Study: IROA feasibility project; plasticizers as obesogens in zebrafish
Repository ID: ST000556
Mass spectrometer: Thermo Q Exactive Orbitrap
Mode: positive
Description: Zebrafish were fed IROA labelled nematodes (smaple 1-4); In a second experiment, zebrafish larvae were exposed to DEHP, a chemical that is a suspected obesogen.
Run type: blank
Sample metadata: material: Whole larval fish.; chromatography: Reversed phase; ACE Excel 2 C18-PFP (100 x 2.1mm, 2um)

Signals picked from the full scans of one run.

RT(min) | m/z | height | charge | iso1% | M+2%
10.17 | 323.145 | 1.5e5 | 1 | 15 | -
10.17 | 353.156 | 4.8e4 | - | - | -
10.18 | 70.514 | 4.1e4 | - | - | -
10.18 | 89.507 | 1.7e5 | - | - | -
10.19 | 311.146 | 2.5e5 | 1 | 14 | -
10.19 | 73.532 | 7.2e4 | - | - | -
10.19 | 213.146 | 3.2e5 | 1 | 11 | -
10.19 | 381.187 | 5.7e4 | - | - | -
10.19 | 191.164 | 2.7e5 | 1 | 13 | -
10.20 | 353.193 | 5.2e4 | 1 | 21 | -
10.24 | 111.522 | 6.6e4 | - | - | -
10.24 | 171.138 | 5.2e4 | - | - | -
10.24 | 255.158 | 4.0e4 | - | - | -
10.25 | 369.189 | 8.1e4 | 1 | 21 | -
10.25 | 186.019 | 7.5e4 | - | - | -
10.25 | 173.117 | 4.9e4 | - | - | -
10.25 | 83.517 | 7.7e4 | - | - | -
10.25 | 349.257 | 5.3e4 | - | - | -
10.26 | 89.507 | 1.9e5 | - | - | -
10.26 | 313.162 | 5.2e4 | 1 | 20 | -
10.27 | 337.161 | 6.0e4 | - | - | -
10.27 | 216.195 | 4.7e4 | - | - | -
10.27 | 156.042 | 1.4e5 | - | - | -
10.27 | 82.019 | 4.0e4 | - | - | -
10.27 | 96.526 | 3.8e4 | - | - | -
10.29 | 82.022 | 2.1e5 | - | - | -
10.29 | 90.503 | 7.8e4 | - | - | -
10.29 | 397.183 | 5.5e4 | - | - | -
10.29 | 70.514 | 4.4e4 | - | - | -
10.29 | 181.086 | 3.6e4 | - | - | -
10.29 | 102.532 | 2.2e5 | - | - | -
10.31 | 295.151 | 9.1e4 | - | - | -
10.31 | 221.092 | 6.8e4 | - | - | -
10.31 | 239.164 | 5.3e4 | - | - | -
10.32 | 73.532 | 7.8e4 | - | - | -
10.32 | 109.042 | 6.0e4 | - | - | -
10.33 | 279.156 | 4.1e4 | - | - | -
10.33 | 95.044 | 1.2e5 | - | - | -
10.34 | 119.086 | 7.9e4 | - | - | -
10.34 | 165.091 | 5.5e4 | - | - | -
10.34 | 123.040 | 4.5e4 | - | - | -
10.34 | 147.080 | 4.2e4 | - | - | -
10.34 | 306.190 | 4.0e4 | - | - | -
10.35 | 89.507 | 1.6e5 | - | - | -
10.36 | 500.379 | 9.1e4 | 1 | 27 | -
10.36 | 227.128 | 5.6e4 | - | - | -
10.36 | 237.147 | 5.1e4 | - | - | -
10.37 | 102.061 | 9.6e4 | - | - | -
10.37 | 353.155 | 4.4e4 | - | - | -
10.38 | 211.133 | 5.6e4 | 1 | 18 | -
10.39 | 82.022 | 1.9e5 | - | - | -
10.39 | 277.128 | 7.6e4 | 1 | 19 | -
10.39 | 73.532 | 6.6e4 | - | - | -
10.39 | 269.135 | 6.3e4 | - | - | -
10.39 | 261.087 | 4.1e4 | - | - | -
10.40 | 317.150 | 6.3e4 | 1 | 19 | -
10.40 | 387.274 | 7.2e4 | 1 | 29 | -
10.40 | 427.264 | 6.5e4 | 1 | 25 | -
10.41 | 381.188 | 8.3e4 | 1 | 19 | -
10.41 | 308.243 | 7.3e4 | 1 | 21 | -
10.41 | 90.550 | 6.5e4 | - | - | -
10.41 | 291.216 | 1.3e5 | 1 | 23 | -
10.41 | 313.199 | 1.1e5 | - | - | -
10.42 | 312.150 | 3.7e4 | - | - | -
10.42 | 306.190 | 3.8e4 | - | - | -
10.43 | 213.111 | 9.1e4 | 1 | 11 | -
10.43 | 99.014 | 6.8e4 | - | - | -
10.43 | 258.169 | 6.3e4 | 1 | 19 | -
10.43 | 90.506 | 6.1e4 | - | - | -
10.43 | 263.126 | 4.9e4 | - | - | -
10.43 | 230.139 | 3.7e4 | - | - | -
10.44 | 241.142 | 3.8e4 | - | - | -
10.45 | 89.507 | 1.5e5 | - | - | -
10.45 | 311.182 | 4.7e4 | - | - | -
10.45 | 90.506 | 6.2e4 | - | - | -
10.45 | 153.127 | 3.8e4 | - | - | -
10.45 | 217.143 | 1.9e5 | 1 | 12 | -
10.45 | 199.133 | 1.1e5 | 1 | 14 | -
10.45 | 169.075 | 1.0e5 | 2 | 16 | -
10.45 | 102.008 | 9.2e4 | - | - | -
10.45 | 293.135 | 4.9e4 | - | - | -
10.46 | 90.521 | 7.1e4 | - | - | -
10.46 | 369.189 | 1.5e5 | 1 | 19 | -
10.46 | 73.532 | 6.2e4 | - | - | -
10.47 | 123.080 | 1.8e5 | - | - | -
10.47 | 181.122 | 7.7e4 | 1 | 13 | -
10.47 | 237.109 | 7.4e4 | - | - | -
10.47 | 311.145 | 1.9e5 | - | - | -
10.48 | 144.138 | 4.3e4 | - | - | -
10.48 | 299.109 | 4.2e4 | - | - | -
10.48 | 83.517 | 7.0e4 | - | - | -
10.49 | 427.264 | 2.8e5 | 1 | 23 | 4
10.49 | 405.285 | 1.6e5 | 1 | 26 | -
10.49 | 387.274 | 9.7e4 | 1 | 26 | -
10.49 | 222.119 | 7.5e4 | 2 | 22 | -
10.49 | 242.632 | 5.6e4 | 2 | 28 | -
10.49 | 99.014 | 5.2e4 | - | - | -
10.49 | 422.311 | 4.0e4 | - | - | -
10.49 | 89.507 | 1.7e5 | - | - | -
10.49 | 295.151 | 7.6e4 | 1 | 13 | -
10.49 | 229.143 | 5.6e4 | - | - | -
10.49 | 367.239 | 3.7e4 | 1 | 24 | -
10.50 | 131.533 | 5.9e4 | - | - | -
10.50 | 147.062 | 5.1e4 | - | - | -
10.50 | 83.037 | 4.7e4 | - | - | -
10.51 | 173.117 | 5.5e4 | - | - | -
10.51 | 111.519 | 3.8e4 | - | - | -
10.51 | 155.106 | 2.9e5 | 1 | 10 | -
10.53 | 73.532 | 7.1e4 | - | - | -
10.54 | 385.183 | 6.2e4 | 1 | 24 | -
10.54 | 102.509 | 4.1e4 | - | - | -
10.54 | 327.177 | 3.6e4 | - | - | -
10.55 | 293.135 | 4.4e4 | - | - | -
10.55 | 369.189 | 1.1e5 | 1 | 18 | -
10.55 | 83.517 | 7.2e4 | - | - | -
10.56 | 102.061 | 1.0e5 | - | - | -
10.56 | 90.548 | 8.1e4 | - | - | -
10.56 | 119.086 | 7.9e4 | 1 | 7 | -
10.57 | 90.506 | 7.2e4 | - | - | -
10.57 | 89.507 | 1.6e5 | - | - | -
10.57 | 121.065 | 4.5e4 | - | - | -
10.58 | 183.101 | 4.2e4 | - | - | -
10.59 | 182.599 | 8.5e4 | - | - | -
10.59 | 162.086 | 5.9e4 | 2 | 15 | -
10.59 | 83.517 | 6.8e4 | - | - | -
10.59 | 90.550 | 5.8e4 | - | - | -
10.59 | 267.159 | 3.8e4 | - | - | -
10.60 | 242.632 | 6.0e4 | 2 | 26 | -
10.60 | 301.163 | 4.9e4 | - | - | -
10.60 | 82.022 | 1.8e5 | - | - | -
10.60 | 281.077 | 5.4e4 | - | - | -
10.60 | 422.311 | 5.3e4 | 1 | 22 | -
10.61 | 387.274 | 1.6e5 | 1 | 22 | -
10.61 | 405.284 | 9.6e4 | 1 | 24 | -
10.61 | 90.506 | 6.3e4 | - | - | -
10.61 | 222.119 | 6.1e4 | 2 | 35 | -
10.61 | 235.130 | 1.6e5 | 1 | 16 | -
10.61 | 213.148 | 1.2e5 | 1 | 17 | -
10.62 | 230.174 | 1.3e5 | 1 | 14 | -
10.62 | 195.137 | 9.4e4 | 1 | 15 | -
10.62 | 73.532 | 6.9e4 | - | - | -
10.62 | 339.120 | 4.3e4 | - | - | -
10.62 | 323.145 | 2.2e5 | 1 | 18 | -
10.62 | 318.189 | 8.5e4 | 1 | 18 | -
10.62 | 139.111 | 7.1e4 | - | - | -
10.63 | 99.044 | 3.7e4 | - | - | -
10.63 | 311.146 | 9.7e4 | 1 | 15 | -
10.63 | 73.532 | 6.5e4 | - | - | -
10.63 | 311.182 | 4.3e4 | - | - | -
10.65 | 209.154 | 9.5e4 | 1 | 13 | -
10.65 | 249.146 | 4.5e4 | - | - | -
10.65 | 203.127 | 3.8e4 | - | - | -
10.65 | 83.517 | 6.7e4 | - | - | -
10.65 | 153.091 | 5.3e4 | - | - | -
10.65 | 90.506 | 6.5e4 | - | - | -
10.65 | 73.532 | 5.7e4 | - | - | -
10.67 | 193.973 | 5.4e4 | - | - | -
10.67 | 73.532 | 6.7e4 | - | - | -
10.67 | 601.187 | 5.8e4 | 1 | 34 | -
10.67 | 155.143 | 5.6e4 | - | - | -
10.69 | 237.086 | 1.3e5 | 1 | 17 | -
10.69 | 82.019 | 3.9e4 | - | - | -
10.69 | 73.532 | 7.9e4 | - | - | -
10.69 | 83.517 | 7.1e4 | - | - | -
10.69 | 385.182 | 5.5e4 | - | - | -
10.69 | 215.127 | 4.9e4 | - | - | -
10.70 | 82.022 | 1.9e5 | - | - | -
10.70 | 89.507 | 1.6e5 | - | - | -
10.70 | 88.076 | 1.6e5 | - | - | -
10.70 | 94.546 | 9.4e4 | - | - | -
10.71 | 167.070 | 9.0e4 | 1 | 12 | -
10.71 | 90.503 | 7.4e4 | - | - | -
10.71 | 178.112 | 6.9e4 | - | - | -
10.71 | 214.180 | 4.8e4 | - | - | -
10.73 | 199.180 | 1.2e5 | 1 | 11 | -
10.73 | 381.188 | 5.3e4 | 1 | 20 | -
10.73 | 295.152 | 5.0e4 | - | - | -
10.73 | 236.161 | 4.7e4 | - | - | -
10.74 | 327.141 | 8.5e4 | 1 | 17 | -
10.74 | 245.165 | 4.3e4 | 1 | 23 | -
10.74 | 102.006 | 9.6e4 | - | - | -
10.74 | 73.532 | 6.8e4 | - | - | -
10.74 | 210.185 | 3.7e4 | - | - | -
10.75 | 90.507 | 5.1e4 | - | - | -
10.75 | 558.418 | 9.2e4 | 1 | 30 | -
10.76 | 89.507 | 1.5e5 | - | - | -
10.76 | 541.395 | 4.3e4 | - | - | -
10.76 | 201.148 | 6.0e4 | - | - | -
10.76 | 113.017 | 5.6e4 | - | - | -
10.76 | 90.550 | 5.0e4 | - | - | -
10.76 | 321.166 | 3.7e4 | - | - | -
10.77 | 102.063 | 6.9e4 | - | - | -
10.77 | 243.158 | 5.0e4 | - | - | -
10.77 | 227.164 | 7.3e4 | - | - | -
10.78 | 83.517 | 5.9e4 | - | - | -
10.79 | 82.019 | 3.8e4 | - | - | -
10.79 | 82.022 | 1.6e5 | - | - | -
10.79 | 311.146 | 1.4e5 | 1 | 17 | -
10.80 | 89.507 | 1.5e5 | - | - | -
10.80 | 265.177 | 4.7e4 | - | - | -
